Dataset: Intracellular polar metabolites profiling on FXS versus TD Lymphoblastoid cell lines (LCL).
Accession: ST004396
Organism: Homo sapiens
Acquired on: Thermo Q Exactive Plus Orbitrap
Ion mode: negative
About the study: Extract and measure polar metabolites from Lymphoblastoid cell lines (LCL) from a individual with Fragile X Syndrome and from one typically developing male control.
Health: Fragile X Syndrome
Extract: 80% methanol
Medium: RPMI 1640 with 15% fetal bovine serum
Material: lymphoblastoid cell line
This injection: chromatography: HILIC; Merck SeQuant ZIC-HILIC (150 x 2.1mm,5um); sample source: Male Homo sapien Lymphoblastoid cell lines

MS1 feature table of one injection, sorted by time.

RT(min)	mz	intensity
12.03	102.018	4.1e4
12.06	91.029	4.1e5
12.06	134.035	3.7e5
12.06	131.035	3.6e5
12.06	150.066	2.4e5
12.06	108.019	2.3e5
12.06	149.046	1.9e5
12.06	96.959	1.7e5
12.06	177.077	1.5e5
12.06	216.088	1.1e5
12.06	138.066	1.1e5
12.06	139.050	1.0e5
12.06	271.998	9.0e4
12.06	160.062	8.4e4
12.06	205.072	8.1e4
12.06	137.046	7.9e4
12.06	188.057	7.8e4
12.06	138.030	7.4e4
12.06	120.019	7.2e4
12.06	108.055	6.9e4
12.06	98.035	6.8e4
12.06	178.061	6.8e4
12.06	161.082	6.7e4
12.06	203.093	6.3e4
12.06	176.046	6.3e4
12.06	213.089	6.0e4
12.06	151.061	5.7e4
12.06	84.019	5.6e4
12.06	200.057	5.5e4
12.06	165.077	5.3e4
12.06	154.061	5.2e4
12.06	135.019	5.2e4
12.06	153.030	5.0e4
12.06	162.077	4.8e4
12.06	126.018	4.5e4
12.06	126.030	4.4e4
12.06	142.040	3.8e4
12.10	125.899	5.3e4
12.13	98.023	3.3e5
12.13	101.023	2.2e5
12.13	136.961	7.1e4
12.15	122.031	6.0e4
12.18	91.029	2.5e5
12.18	131.035	2.3e5
12.18	129.054	2.1e5
12.18	122.028	7.3e4
12.18	119.024	6.8e4
12.18	213.089	5.0e4
12.18	212.093	3.9e4
12.20	158.046	5.9e4
12.20	122.018	3.8e4
12.23	126.904	4.3e4
12.23	140.071	3.7e4
12.25	88.039	4.0e5
12.25	122.031	5.7e4
12.25	163.075	3.9e4
12.27	91.029	2.8e5
12.30	98.023	3.3e5
12.30	134.046	2.9e5
12.30	87.007	1.9e5
12.30	140.045	7.9e4
12.30	134.071	7.6e4
12.30	84.019	6.4e4
12.30	135.030	6.4e4
12.30	122.019	5.7e4
12.30	90.932	4.9e4
12.30	125.899	4.5e4
12.30	156.942	4.4e4
12.30	212.094	4.1e4
12.30	191.093	4.0e4
12.30	146.054	4.0e4
12.30	162.078	4.0e4
12.30	167.057	3.9e4
12.32	73.028	3.7e5
12.32	131.035	2.1e5
12.32	204.088	4.0e4
12.35	88.039	4.1e5
12.35	87.044	2.3e5
12.35	80.964	2.1e5
12.35	122.019	6.1e4
12.35	135.066	4.1e4
12.40	176.941	1.1e5
12.40	105.935	6.9e4
12.40	157.116	4.8e4
12.40	119.034	3.9e4
12.40	213.015	3.7e4
12.42	74.992	2.7e5
12.45	91.029	2.7e5
12.49	131.035	1.9e5
12.49	125.899	4.5e4
12.52	122.019	5.9e4
12.52	156.066	4.2e4
12.54	80.964	1.9e5
12.54	183.138	3.8e4
12.57	74.992	2.6e5
12.57	122.031	6.4e4
12.57	125.899	3.7e4
12.57	240.051	9.7e4
12.57	342.044	7.6e4
12.59	98.023	3.3e5
12.59	111.007	1.3e5
12.59	209.009	9.0e4
12.59	145.097	7.2e4
12.59	159.526	4.8e4
12.59	157.129	4.7e4
12.59	125.096	4.0e4
12.62	131.035	3.9e5
12.62	134.035	3.4e5
12.62	118.040	2.9e5
12.62	130.040	2.4e5
12.62	160.051	1.4e5
12.62	164.046	1.3e5
12.62	119.024	1.3e5
12.62	198.078	1.2e5
12.62	133.040	1.2e5
12.62	146.071	1.1e5
12.62	138.066	1.1e5
12.62	147.030	7.1e4
12.62	162.077	6.8e4
12.62	174.077	6.8e4
12.62	212.093	6.3e4
12.62	108.055	6.2e4
12.62	204.088	6.0e4
12.62	200.093	5.9e4
12.62	165.077	5.8e4
12.62	205.072	5.4e4
12.62	96.055	5.3e4
12.62	183.066	5.1e4
12.62	135.019	5.1e4
12.62	237.089	4.5e4
12.62	176.057	4.5e4
12.62	216.051	4.3e4
12.62	230.104	4.3e4
12.62	239.105	4.3e4
12.62	226.073	4.1e4
12.62	196.894	4.0e4
12.69	152.926	4.5e4
12.71	91.029	3.7e5
12.71	129.054	2.3e5
12.71	157.116	4.3e4
12.71	93.000	4.2e4
12.71	157.129	4.0e4
12.71	213.078	3.8e4
12.71	146.060	3.7e4
12.74	136.050	4.1e5
12.74	115.039	3.0e5
12.74	133.051	2.9e5
12.74	175.062	2.9e5
12.74	157.051	2.8e5
12.74	189.077	2.1e5
12.74	173.046	1.6e5
12.74	172.062	1.6e5
12.74	146.035	1.2e5
12.74	201.077	1.0e5
12.74	188.057	9.0e4
12.74	158.046	8.8e4
12.74	116.024	8.6e4
12.74	160.062	8.6e4
12.74	213.089	8.3e4
12.74	135.030	7.6e4
12.74	161.082	7.5e4
12.74	174.066	7.0e4
12.74	135.055	7.0e4
12.74	200.057	7.0e4
12.74	210.078	6.7e4
12.74	225.089	6.7e4
12.74	137.046	6.6e4
12.74	178.061	6.5e4
12.74	122.019	6.2e4
12.74	119.060	6.1e4
12.74	142.040	5.9e4
12.74	159.030	5.7e4
12.74	165.040	5.6e4
12.74	229.084	5.4e4
12.74	196.062	5.4e4
12.74	191.093	5.3e4
12.74	146.045	4.9e4
12.74	188.093	4.1e4
12.74	141.066	4.0e4
12.74	72.992	3.8e4
12.74	158.071	3.7e4
12.79	91.029	2.7e5
12.79	158.943	9.7e4
12.79	94.003	9.6e4
12.79	84.019	5.2e4
12.79	164.082	4.9e4
12.81	120.019	7.1e4
12.86	122.019	5.2e4
12.88	115.039	2.8e5
12.91	122.028	5.6e4
12.93	131.035	2.5e5
12.96	125.899	4.2e4
13.01	91.029	3.3e5
13.01	136.050	3.0e5
13.01	148.061	4.6e4
13.01	169.051	4.4e4
13.01	164.082	4.3e4
13.01	155.045	4.2e4
13.01	167.057	4.1e4
13.03	112.050	4.8e4
